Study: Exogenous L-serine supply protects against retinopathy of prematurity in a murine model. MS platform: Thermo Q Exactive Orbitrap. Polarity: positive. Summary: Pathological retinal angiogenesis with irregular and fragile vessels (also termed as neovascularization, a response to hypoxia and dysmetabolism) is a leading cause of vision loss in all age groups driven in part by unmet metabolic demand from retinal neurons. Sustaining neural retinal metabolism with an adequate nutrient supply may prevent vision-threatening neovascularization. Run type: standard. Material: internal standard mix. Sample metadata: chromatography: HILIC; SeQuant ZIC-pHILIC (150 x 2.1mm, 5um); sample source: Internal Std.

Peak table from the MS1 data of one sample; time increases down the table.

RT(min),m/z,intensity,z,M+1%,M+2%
3.29,184.133,1.1e4,-,-,-
3.29,139.123,8.0e3,-,-,-
3.29,234.911,6.7e3,-,-,-
3.31,161.099,2.8e4,-,-,-
3.31,149.013,2.1e4,-,-,-
3.31,187.143,1.3e4,-,-,-
3.31,191.127,1.1e4,-,-,-
3.31,138.055,9.3e3,-,-,-
3.31,222.024,8.7e3,-,-,-
3.31,265.002,6.4e3,-,-,-
3.33,194.885,4.7e4,-,-,-
3.33,322.846,3.4e4,-,-,-
3.33,99.081,3.4e4,-,-,-
3.33,255.921,3.1e4,-,-,-
3.33,219.898,2.5e4,-,-,-
3.33,158.117,2.5e4,-,-,-
3.33,131.106,1.8e4,-,-,-
3.33,284.330,1.8e4,-,-,-
3.33,212.896,1.3e4,-,-,-
3.33,196.884,1.2e4,-,-,-
3.33,270.314,1.2e4,-,-,-
3.33,211.143,9.4e3,-,-,-
3.35,237.169,3.8e4,-,-,-
3.35,325.221,3.4e4,-,-,-
3.35,398.273,3.4e4,-,-,-
3.35,147.055,3.2e4,-,-,-
3.35,151.123,3.2e4,-,-,-
3.35,221.110,3.0e4,-,-,-
3.35,141.091,1.4e4,-,-,-
3.35,140.070,1.0e4,-,-,-
3.35,168.101,8.7e3,-,-,-
3.38,323.205,5.4e4,-,-,-
3.38,198.184,5.0e4,-,-,-
3.38,180.174,4.9e4,-,-,-
3.38,210.169,4.5e4,-,-,-
3.38,195.937,3.7e4,-,-,-
3.38,185.117,3.7e4,-,-,-
3.38,172.115,3.5e4,-,-,-
3.38,122.009,3.5e4,-,-,-
3.38,90.018,3.0e4,-,-,-
3.38,211.132,2.6e4,-,-,-
3.38,107.086,2.5e4,-,-,-
3.38,197.116,2.4e4,-,-,-
3.38,97.065,2.2e4,-,-,-
3.38,230.139,2.1e4,-,-,-
3.38,137.071,1.9e4,-,-,-
3.38,402.107,1.8e4,-,-,-
3.38,169.122,1.8e4,-,-,-
3.38,163.147,1.7e4,-,-,-
3.38,195.087,1.7e4,-,-,-
3.38,94.065,1.7e4,-,-,-
3.38,223.063,1.6e4,-,-,-
3.38,229.143,1.5e4,-,-,-
3.38,85.065,1.4e4,-,-,-
3.38,169.085,1.3e4,-,-,-
3.38,201.111,1.3e4,-,-,-
3.38,138.091,1.3e4,-,-,-
3.38,227.127,1.3e4,-,-,-
3.38,127.075,1.2e4,-,-,-
3.38,213.148,1.2e4,-,-,-
3.38,235.132,1.2e4,-,-,-
3.38,207.137,1.2e4,-,-,-
3.38,249.148,1.2e4,-,-,-
3.38,131.085,1.1e4,-,-,-
3.38,147.116,9.8e3,-,-,-
3.38,181.133,9.4e3,-,-,-
3.38,242.283,9.4e3,-,-,-
3.38,213.111,9.0e3,-,-,-
3.38,225.110,8.9e3,-,-,-
3.38,214.252,8.9e3,-,-,-
3.38,219.137,8.4e3,-,-,-
3.40,145.013,5.1e4,-,-,-
3.40,212.164,4.6e4,-,-,-
3.40,218.211,4.5e4,-,-,-
3.40,166.020,3.5e4,-,-,-
3.40,249.024,3.2e4,-,-,-
3.40,387.192,2.9e4,-,-,-
3.40,166.024,2.5e4,-,-,-
3.40,123.117,2.5e4,-,-,-
3.40,230.174,2.4e4,-,-,-
3.40,267.179,2.3e4,-,-,-
3.40,331.063,2.1e4,-,-,-
3.40,180.101,2.0e4,-,-,-
3.40,159.112,2.0e4,-,-,-
3.40,200.236,1.9e4,-,-,-
3.40,324.146,1.8e4,-,-,-
3.40,69.034,1.6e4,-,-,-
3.40,564.356,1.6e4,-,-,-
3.40,200.127,1.5e4,-,-,-
3.40,223.153,1.5e4,-,-,-
3.40,209.116,1.4e4,-,-,-
3.40,215.127,1.4e4,-,-,-
3.40,608.384,1.4e4,-,-,-
3.40,476.305,1.3e4,-,-,-
3.40,184.060,1.3e4,-,-,-
3.40,124.112,1.3e4,-,-,-
3.40,231.170,1.2e4,-,-,-
3.40,136.075,1.2e4,-,-,-
3.40,520.331,1.2e4,-,-,-
3.40,151.075,1.0e4,-,-,-
3.40,273.039,9.5e3,-,-,-
3.40,131.070,7.9e3,-,-,-
3.40,163.111,7.4e3,-,-,-
3.42,234.917,4.9e4,-,-,-
3.42,192.887,4.9e4,-,-,-
3.42,117.105,4.8e4,-,-,-
3.42,315.299,3.3e4,-,-,-
3.42,326.843,2.3e4,-,-,-
3.42,126.091,1.9e4,-,-,-
3.42,388.253,1.6e4,-,-,-
3.42,432.279,1.5e4,-,-,-
3.42,353.935,1.5e4,-,-,-
3.42,473.319,1.3e4,-,-,-
3.42,222.112,1.1e4,-,-,-
3.42,259.941,1.0e4,-,-,-
3.42,236.909,9.2e3,-,-,-
3.42,179.977,9.1e3,-,-,-
3.44,130.966,6.1e4,-,-,-
3.44,324.844,4.7e4,-,-,-
3.44,145.979,3.4e4,-,-,-
3.44,132.964,2.8e4,-,-,-
3.44,151.032,1.9e4,-,-,-
3.44,210.898,1.7e4,-,-,-
3.44,138.058,1.7e4,-,-,-
3.44,147.977,1.5e4,-,-,-
3.44,225.998,1.2e4,-,-,-
3.44,345.096,9.4e3,-,-,-
3.44,231.046,8.3e3,-,-,-
3.46,147.012,2.3e4,-,-,-
3.46,125.060,1.7e4,-,-,-
3.46,144.102,1.3e4,-,-,-
3.46,114.113,1.0e4,-,-,-
3.49,265.164,3.1e4,-,-,-
3.49,207.148,9.0e3,-,-,-
3.49,292.120,8.3e3,-,-,-
3.49,278.902,7.2e3,-,-,-
3.49,133.031,6.9e3,-,-,-
3.49,134.060,6.7e3,-,-,-
3.51,140.107,2.6e4,-,-,-
3.51,235.060,2.5e4,-,-,-
3.51,135.101,2.4e4,-,-,-
3.51,128.953,1.5e4,-,-,-
3.51,156.101,1.3e4,-,-,-
3.51,247.166,1.1e4,-,-,-
3.51,143.106,7.5e3,-,-,-
3.53,168.992,2.0e4,-,-,-
3.53,154.086,1.4e4,-,-,-
3.53,169.133,1.2e4,-,-,-
3.53,213.072,1.0e4,-,-,-
3.53,200.058,8.4e3,-,-,-
3.53,144.065,6.7e3,-,-,-
3.53,175.118,6.3e3,-,-,-
3.55,170.081,1.4e4,-,-,-
3.55,204.043,1.0e4,-,-,-
3.55,148.096,8.4e3,-,-,-
3.55,225.097,8.2e3,-,-,-
3.57,344.227,2.6e4,-,-,-
3.57,179.127,2.4e4,-,-,-
3.57,166.985,1.3e4,-,-,-
3.57,126.074,1.2e4,-,-,-
3.57,327.200,1.2e4,-,-,-
3.57,286.979,7.9e3,-,-,-
3.57,389.939,7.8e3,-,-,-
3.57,359.024,6.6e3,-,-,-
3.57,166.107,6.3e3,-,-,-
3.60,135.013,1.7e4,-,-,-
3.60,268.045,1.7e4,-,-,-
3.60,231.912,1.2e4,-,-,-
3.60,348.900,1.2e4,-,-,-
3.60,133.076,1.0e4,-,-,-
3.60,112.039,8.2e3,-,-,-
3.60,131.089,7.4e3,-,-,-
3.60,126.022,7.3e3,-,-,-
3.60,156.961,6.5e3,-,-,-
3.60,244.092,6.4e3,-,-,-
3.60,121.031,6.3e3,-,-,-
3.62,168.992,5.2e4,-,-,-
3.62,217.154,3.8e4,-,-,-
3.62,229.914,2.7e4,-,-,-
3.62,349.908,2.6e4,-,-,-
3.62,274.935,2.3e4,-,-,-
3.62,400.894,1.7e4,-,-,-
3.62,234.014,1.7e4,-,-,-
3.62,351.906,1.4e4,-,-,-
3.62,282.047,1.2e4,-,-,-
3.62,388.932,9.3e3,-,-,-
3.62,192.988,8.7e3,-,-,-
3.62,181.972,7.9e3,-,-,-
3.62,420.317,7.4e3,-,-,-
3.62,220.990,7.1e3,-,-,-
3.64,183.988,5.7e4,-,-,-
3.64,183.004,4.7e4,-,-,-
3.64,116.071,3.7e4,-,-,-
3.64,145.014,3.5e4,-,-,-
3.64,317.936,3.5e4,-,-,-
3.64,167.955,3.1e4,-,-,-
3.64,174.148,1.7e4,-,-,-
3.64,319.935,1.5e4,-,-,-
3.64,303.996,1.2e4,-,-,-
3.64,138.017,1.1e4,-,-,-
3.64,171.112,1.1e4,-,-,-
3.64,225.014,7.6e3,-,-,-
3.64,221.930,7.2e3,-,-,-
3.64,159.157,7.1e3,-,-,-
3.64,207.158,7.1e3,-,-,-
3.64,171.985,6.4e3,-,-,-
3.66,106.086,7.6e3,-,-,-
3.68,128.082,6.0e4,-,-,-
3.68,116.082,5.7e4,-,-,-
3.68,100.051,5.2e4,-,-,-
3.68,156.076,4.6e4,-,-,-
3.68,103.087,4.5e4,-,-,-
3.68,115.087,3.8e4,-,-,-
3.68,141.077,3.6e4,-,-,-
3.68,89.035,3.2e4,-,-,-
3.68,99.067,3.2e4,-,-,-
3.68,100.040,2.6e4,-,-,-
3.68,153.077,2.5e4,-,-,-
3.68,143.081,2.2e4,-,-,-
3.68,145.097,2.2e4,-,-,-
3.68,142.061,2.1e4,-,-,-
3.68,139.061,1.2e4,-,-,-
3.68,128.045,1.1e4,-,-,-
3.68,141.102,1.1e4,-,-,-
3.70,283.174,3.5e4,-,-,-
3.70,114.069,1.1e4,-,-,-
3.70,751.564,7.3e3,-,-,-
3.70,144.138,6.9e3,-,-,-
3.73,300.201,2.7e4,-,-,-
3.73,207.004,2.3e4,-,-,-
3.73,174.112,8.3e3,-,-,-
3.73,265.002,6.9e3,-,-,-
3.75,182.009,8.8e3,-,-,-
3.77,128.082,5.0e4,-,-,-
3.77,154.097,4.2e4,-,-,-
3.77,170.092,2.6e4,-,-,-
3.77,129.102,2.5e4,-,-,-
3.77,167.092,2.4e4,-,-,-
3.77,150.102,1.0e4,-,-,-
3.77,175.097,9.5e3,-,-,-
3.77,164.081,8.9e3,-,-,-
3.77,124.050,8.4e3,-,-,-
3.77,155.081,8.1e3,-,-,-
3.77,152.128,7.9e3,-,-,-
3.77,121.076,6.3e3,-,-,-
3.77,132.065,6.1e3,-,-,-
3.79,224.044,8.8e3,-,-,-
3.81,198.052,2.0e4,-,-,-
3.81,201.111,8.8e3,-,-,-
3.81,152.070,8.0e3,-,-,-
3.81,133.101,6.7e3,-,-,-
3.81,150.112,6.4e3,-,-,-
3.84,108.056,3.7e4,-,-,-
3.84,191.073,6.4e3,-,-,-
3.86,130.066,2.9e4,-,-,-
3.86,120.056,2.5e4,-,-,-
3.86,87.053,1.2e4,-,-,-
3.86,469.937,9.9e3,-,-,-
3.86,433.330,8.5e3,-,-,-
3.86,184.169,6.6e3,-,-,-
3.86,285.130,6.5e3,-,-,-
3.88,241.104,1.3e4,-,-,-
3.88,140.070,6.2e3,-,-,-
3.90,420.318,7.1e3,-,-,-
3.90,196.884,6.8e3,-,-,-
3.90,342.974,6.3e3,-,-,-
3.93,256.175,1.4e4,-,-,-
3.95,169.097,1.3e4,-,-,-
3.95,209.138,1.0e4,-,-,-
3.95,151.086,8.7e3,-,-,-
3.99,393.285,1.2e4,-,-,-
3.99,388.341,6.3e3,-,-,-
3.99,69.045,6.2e3,-,-,-
4.01,151.097,7.0e3,-,-,-
4.04,376.258,8.4e3,-,-,-
4.06,163.038,7.5e3,-,-,-
4.06,182.138,7.2e3,-,-,-
4.08,124.076,1.0e4,-,-,-
4.08,379.237,8.1e3,-,-,-
4.08,355.933,7.6e3,-,-,-
4.11,532.438,1.2e4,-,-,-
4.11,313.273,1.2e4,-,-,-
4.11,343.950,1.2e4,-,-,-
4.11,106.053,1.1e4,-,-,-
4.11,447.395,9.5e3,-,-,-
4.11,163.050,7.6e3,-,-,-
4.11,171.112,7.4e3,-,-,-
4.11,214.252,7.2e3,-,-,-
4.11,252.996,6.1e3,-,-,-
4.13,227.175,4.0e4,-,-,-
4.13,146.117,3.9e4,-,-,-
4.13,386.973,2.0e4,1,33,-
4.13,353.935,1.7e4,-,-,-
4.13,267.974,7.1e3,-,-,-
4.13,421.334,7.0e3,-,-,-
4.13,121.032,6.5e3,-,-,-
4.15,116.017,1.8e4,-,-,-
4.15,352.015,1.3e4,-,-,-
4.15,356.290,1.1e4,-,-,-
4.15,266.982,9.3e3,-,-,-
4.15,222.953,6.7e3,-,-,-
4.15,292.074,6.2e3,-,-,-
4.17,372.149,7.4e3,-,-,-
4.20,149.013,2.0e4,-,-,-
4.20,130.068,1.4e4,-,-,-
4.20,212.149,7.5e3,-,-,-
4.22,429.011,9.0e3,-,-,-
4.22,320.242,6.1e3,-,-,-
4.24,144.950,3.9e4,-,-,-
4.24,296.978,1.5e4,-,-,-
4.24,473.319,1.1e4,-,-,-
4.24,74.085,1.0e4,-,-,-
4.24,420.318,9.7e3,-,-,-
4.24,298.976,7.4e3,-,-,-
4.24,415.210,6.2e3,-,-,-
4.26,146.063,7.4e3,-,-,-
4.26,177.112,7.1e3,-,-,-
4.26,73.065,6.1e3,-,-,-
4.28,233.016,5.6e4,1,10,43
4.28,203.138,2.2e4,-,-,-
4.28,126.022,8.3e3,-,-,-
4.28,199.096,6.8e3,-,-,-
4.28,466.991,6.1e3,-,-,-
4.31,232.008,3.2e4,-,-,-
4.31,110.060,1.8e4,-,-,-
4.31,234.006,1.3e4,-,-,-
4.31,464.993,9.9e3,-,-,-
4.33,132.065,9.8e3,-,-,-
4.33,142.097,6.4e3,-,-,-
4.33,225.195,6.2e3,-,-,-
4.35,311.983,2.3e4,-,-,-
4.35,155.106,1.7e4,-,-,-
4.35,299.257,1.1e4,-,-,-
4.35,152.948,9.2e3,-,-,-
4.35,515.411,8.6e3,-,-,-
4.35,124.050,7.7e3,-,-,-
4.35,231.046,7.5e3,-,-,-
4.35,164.093,7.4e3,-,-,-
4.35,137.025,7.0e3,-,-,-
4.35,165.077,6.9e3,-,-,-
4.35,121.076,6.2e3,-,-,-
4.35,112.039,6.2e3,-,-,-
4.37,145.014,2.8e4,-,-,-
4.39,244.092,6.2e3,-,-,-
4.41,721.643,1.2e4,-,-,-
4.41,313.982,1.2e4,-,-,-
4.41,291.004,1.2e4,-,-,-
4.41,151.011,7.6e3,-,-,-
4.41,475.025,7.1e3,-,-,-
4.41,137.096,6.7e3,-,-,-
4.41,403.091,6.5e3,-,-,-
4.44,146.948,1.6e4,-,-,-
4.44,180.101,6.3e3,-,-,-
4.46,144.951,2.6e4,-,-,-
4.46,140.070,7.4e3,-,-,-
4.46,751.563,6.9e3,-,-,-
4.46,342.974,6.8e3,-,-,-
4.46,151.111,6.4e3,-,-,-
4.46,214.252,6.1e3,-,-,-
4.48,348.971,4.6e4,-,-,-
4.48,164.136,6.8e3,-,-,-
4.50,399.346,6.2e3,-,-,-
4.52,235.168,8.2e3,-,-,-
4.52,274.273,7.6e3,-,-,-
4.55,139.091,1.1e4,-,-,-
4.55,433.330,7.1e3,-,-,-
4.55,242.283,6.6e3,-,-,-
4.57,474.892,1.1e4,-,-,-
4.57,116.107,9.7e3,-,-,-
4.57,388.341,7.0e3,-,-,-
4.57,200.073,6.4e3,-,-,-
4.57,279.231,6.4e3,-,-,-
4.59,123.030,1.6e4,-,-,-
4.59,270.053,1.3e4,-,-,-
4.59,342.263,1.1e4,-,-,-
4.59,150.102,7.8e3,-,-,-
4.59,347.976,6.7e3,-,-,-
4.61,257.266,5.8e4,-,-,-
4.61,159.157,6.9e3,-,-,-
4.63,119.060,9.5e3,-,-,-
4.65,168.123,5.1e4,-,-,-
4.65,69.045,6.6e3,-,-,-
4.68,133.086,1.9e4,-,-,-
4.68,284.047,7.5e3,-,-,-
4.68,228.195,6.2e3,-,-,-
4.70,145.013,3.7e4,-,-,-
4.70,123.080,2.1e4,-,-,-
4.70,310.046,1.3e4,-,-,-
4.70,326.843,8.5e3,-,-,-
4.72,273.060,1.1e4,-,-,-
4.72,123.031,1.0e4,-,-,-
4.72,78.367,7.0e3,-,-,-
4.72,122.060,6.8e3,-,-,-
4.72,209.153,6.6e3,-,-,-
4.72,279.101,6.1e3,-,-,-
4.74,234.911,7.8e3,-,-,-
4.76,97.040,4.5e4,-,-,-
4.76,103.047,8.0e3,-,-,-
4.79,108.068,1.2e4,-,-,-
4.81,154.097,4.5e4,-,-,-
